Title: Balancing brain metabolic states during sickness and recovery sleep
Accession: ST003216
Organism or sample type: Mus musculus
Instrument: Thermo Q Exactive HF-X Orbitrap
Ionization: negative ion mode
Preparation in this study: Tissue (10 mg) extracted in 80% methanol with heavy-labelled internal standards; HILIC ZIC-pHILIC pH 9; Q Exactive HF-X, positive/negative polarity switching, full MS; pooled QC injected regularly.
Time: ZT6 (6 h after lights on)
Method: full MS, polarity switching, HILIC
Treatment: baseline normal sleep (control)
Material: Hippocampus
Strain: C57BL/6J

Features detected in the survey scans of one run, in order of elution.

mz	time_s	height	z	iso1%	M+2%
123.056	109	1.2e6	-	-	-
173.045	109	6.9e5	-	-	-
244.118	109	6.7e5	-	-	-
202.038	109	5.3e5	-	-	-
133.991	109	3.5e5	-	-	-
160.061	109	3.1e5	-	-	-
179.011	111	1.7e6	1	5	-
187.097	111	7.3e5	-	-	-
237.091	111	6.3e5	-	-	-
146.046	111	3.3e5	-	-	-
169.098	112	3.7e6	1	8	-
73.029	112	2.8e6	-	-	-
96.969	112	2.5e6	-	-	-
188.092	112	2.0e6	1	10	-
102.056	112	1.0e6	-	-	-
87.009	112	8.7e5	-	-	-
86.974	112	5.9e5	-	-	-
123.021	113	4.0e6	1	3	-
156.946	113	1.5e6	-	-	-
170.996	113	1.3e6	-	-	-
242.103	113	6.0e5	1	14	-
147.029	113	4.2e5	-	-	-
119.035	113	3.6e5	-	-	-
139.016	113	3.3e5	-	-	-
168.050	114	7.3e5	-	-	-
234.923	114	5.5e5	-	-	-
140.071	114	3.7e5	-	-	-
167.057	116	9.1e5	-	-	-
377.141	117	4.0e5	-	-	-
73.029	121	3.0e6	-	-	-
219.175	122	4.1e6	-	-	-
172.957	122	4.3e5	-	-	-
129.092	124	2.9e6	-	-	-
121.029	125	4.3e6	-	-	-
143.107	125	3.6e6	-	-	-
73.029	125	3.3e6	-	-	-
157.123	126	4.6e6	-	-	-
138.019	129	3.4e6	-	-	-
166.051	129	3.5e5	-	-	-
123.902	132	6.9e5	-	-	-
73.029	133	3.3e6	-	-	-
105.936	133	6.1e5	-	-	-
143.107	134	3.5e6	-	-	-
138.019	134	3.5e6	-	-	-
152.035	134	5.2e5	-	-	-
75.012	135	1.5e6	-	-	-
107.934	135	3.4e5	-	-	-
75.014	136	2.8e6	-	-	-
93.034	139	4.8e6	-	-	-
87.045	139	3.6e6	-	-	-
75.014	139	2.8e6	-	-	-
173.045	139	3.4e5	-	-	-
179.011	140	1.9e6	-	-	-
242.007	140	3.0e5	-	-	-
106.041	141	5.7e5	-	-	-
135.971	141	4.4e5	-	-	-
157.123	142	4.9e6	-	-	-
129.092	142	2.7e6	-	-	-
73.029	143	3.6e6	-	-	-
75.004	143	3.5e6	1	3	-
75.006	143	1.2e6	1	10	-
108.996	143	4.0e5	-	-	-
121.029	144	4.6e6	-	-	-
143.107	144	4.3e6	-	-	-
101.060	145	4.7e6	-	-	-
87.045	145	4.1e6	-	-	-
112.051	145	1.4e6	-	-	-
132.056	146	6.7e5	-	-	-
145.052	146	5.0e5	-	-	-
163.062	146	4.5e5	-	-	-
93.034	150	4.4e6	-	-	-
101.060	151	4.7e6	-	-	-
129.092	151	2.7e6	-	-	-
147.067	153	3.9e5	-	-	-
129.092	154	2.6e6	-	-	-
87.008	154	1.2e6	-	-	-
253.217	154	4.2e5	1	27	-
92.025	155	1.5e6	-	-	-
83.025	157	4.3e6	-	-	-
133.052	157	1.2e6	-	-	-
75.014	158	1.7e6	-	-	-
76.988	158	7.6e5	-	-	-
117.055	159	2.5e6	-	-	-
97.040	159	8.8e5	-	-	-
115.003	159	4.0e5	-	-	-
115.920	159	3.8e5	-	-	-
104.025	159	3.3e5	-	-	-
109.040	160	4.7e6	-	-	-
133.052	160	2.3e6	-	-	-
147.067	160	1.7e6	-	-	-
81.046	160	1.6e6	-	-	-
171.067	160	1.2e6	-	-	-
106.042	160	1.2e6	-	-	-
159.067	160	1.1e6	-	-	-
130.944	160	5.2e5	-	-	-
106.032	160	4.5e5	-	-	-
164.082	160	4.2e5	-	-	-
135.056	160	3.5e5	-	-	-
216.089	160	3.4e5	-	-	-
91.030	161	3.8e6	-	-	-
